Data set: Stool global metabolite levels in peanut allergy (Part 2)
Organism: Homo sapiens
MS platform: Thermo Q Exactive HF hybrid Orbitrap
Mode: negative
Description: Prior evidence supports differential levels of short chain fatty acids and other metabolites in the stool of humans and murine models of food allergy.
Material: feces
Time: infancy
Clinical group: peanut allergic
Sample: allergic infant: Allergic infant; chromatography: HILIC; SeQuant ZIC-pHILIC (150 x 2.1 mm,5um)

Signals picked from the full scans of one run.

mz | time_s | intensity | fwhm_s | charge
384.1520 | 337 | 5.4e4 | 10 | -
383.2439 | 337 | 5.2e4 | 20 | -
148.0689 | 337 | 4.6e4 | 20 | -
225.1472 | 339 | 2.6e5 | 9 | 1
392.1153 | 339 | 2.4e5 | 25 | 1
266.6499 | 339 | 2.2e5 | 21 | 2
247.0697 | 339 | 1.9e5 | 44 | -
271.0823 | 339 | 1.3e5 | 45 | -
139.0505 | 339 | 1.3e5 | 17 | -
312.1674 | 339 | 1.3e5 | 21 | -
534.3072 | 339 | 1.2e5 | 28 | 1
289.1804 | 339 | 1.1e5 | 18 | -
300.0658 | 339 | 1.1e5 | 33 | -
198.0152 | 339 | 8.0e4 | 18 | -
197.0813 | 339 | 5.8e4 | 13 | -
154.0251 | 339 | 5.7e4 | 12 | -
456.1180 | 339 | 5.5e4 | 16 | -
125.0236 | 339 | 5.2e4 | 12 | -
287.1136 | 339 | 4.8e4 | 25 | -
180.0281 | 339 | 4.7e4 | 23 | -
393.1879 | 339 | 4.5e4 | 10 | -
103.9980 | 339 | 4.4e4 | 28 | -
255.0885 | 340 | 2.9e5 | 29 | 1
205.0695 | 340 | 2.1e5 | 22 | -
177.5872 | 340 | 1.9e5 | 30 | -
227.0917 | 340 | 1.8e5 | 28 | -
115.0391 | 340 | 1.8e5 | 25 | -
356.1826 | 340 | 1.3e5 | 54 | -
251.1122 | 340 | 1.0e5 | 39 | -
405.1763 | 340 | 8.6e4 | 35 | -
240.0465 | 340 | 8.4e4 | 33 | -
503.2795 | 340 | 7.5e4 | 39 | 1
100.0396 | 340 | 6.7e4 | 18 | -
259.0392 | 340 | 6.4e4 | 30 | -
343.0936 | 340 | 5.9e4 | 12 | -
537.1701 | 340 | 5.4e4 | 22 | -
240.0514 | 340 | 5.4e4 | 16 | -
260.0773 | 340 | 5.1e4 | 17 | -
144.0660 | 340 | 5.0e4 | 11 | -
471.2095 | 340 | 4.7e4 | 18 | -
396.1294 | 340 | 4.4e4 | 20 | -
461.1160 | 342 | 3.2e5 | 20 | 1
222.0768 | 342 | 1.9e5 | 27 | -
251.0883 | 342 | 6.7e4 | 24 | -
168.4265 | 342 | 6.5e4 | 14 | -
124.0395 | 342 | 5.2e4 | 22 | -
197.0561 | 342 | 5.0e4 | 13 | -
135.0444 | 342 | 4.7e4 | 58 | -
223.0609 | 342 | 4.4e4 | 9 | -
80.9640 | 342 | 4.4e4 | 16 | -
121.0286 | 344 | 1.4e5 | 39 | -
181.0533 | 344 | 9.2e4 | 12 | -
179.0343 | 344 | 7.7e4 | 23 | -
166.0502 | 344 | 7.5e4 | 10 | -
277.1196 | 344 | 7.0e4 | 20 | -
158.0453 | 344 | 6.5e4 | 24 | -
473.1652 | 344 | 5.9e4 | 14 | -
318.1668 | 344 | 5.7e4 | 32 | -
335.1710 | 344 | 4.9e4 | 34 | -
299.0770 | 344 | 4.8e4 | 15 | -
166.0537 | 345 | 2.5e5 | 66 | -
357.1053 | 345 | 2.4e5 | 13 | -
309.0703 | 345 | 1.6e5 | 34 | -
303.0722 | 345 | 1.3e5 | 28 | -
222.5524 | 345 | 1.2e5 | 15 | -
311.1249 | 345 | 1.0e5 | 31 | -
274.0933 | 345 | 9.9e4 | 28 | -
199.0355 | 345 | 9.3e4 | 16 | -
123.9013 | 345 | 8.9e4 | 7 | -
300.0985 | 345 | 8.4e4 | 29 | -
264.0514 | 345 | 8.3e4 | 20 | -
361.0456 | 345 | 8.1e4 | 16 | -
199.0608 | 345 | 6.9e4 | 20 | -
135.0112 | 345 | 5.3e4 | 13 | -
111.0441 | 345 | 5.3e4 | 19 | -
225.8915 | 345 | 4.9e4 | 39 | -
111.0400 | 347 | 2.1e5 | 13 | -
208.5772 | 347 | 1.5e5 | 23 | -
262.1297 | 347 | 1.4e5 | 30 | -
357.1188 | 347 | 1.3e5 | 22 | -
100.0388 | 347 | 1.0e5 | 36 | -
106.0401 | 347 | 9.1e4 | 16 | -
117.0182 | 347 | 8.7e4 | 11 | -
214.0717 | 347 | 8.5e4 | 28 | -
179.0919 | 347 | 7.7e4 | 15 | -
268.1598 | 347 | 7.1e4 | 8 | -
286.0933 | 347 | 6.5e4 | 20 | -
281.1031 | 347 | 6.4e4 | 34 | -
478.1732 | 347 | 6.2e4 | 15 | -
142.0654 | 347 | 5.6e4 | 24 | -
129.0185 | 347 | 5.3e4 | 10 | -
109.0397 | 347 | 4.9e4 | 10 | -
318.0729 | 347 | 4.9e4 | 18 | -
143.1070 | 349 | 1.7e5 | 31 | -
189.0956 | 349 | 1.0e5 | 26 | -
229.1188 | 349 | 9.4e4 | 37 | -
579.1930 | 349 | 8.6e4 | 27 | -
116.0707 | 349 | 7.4e4 | 26 | -
114.9354 | 349 | 6.4e4 | 24 | -
223.0459 | 349 | 5.4e4 | 13 | -
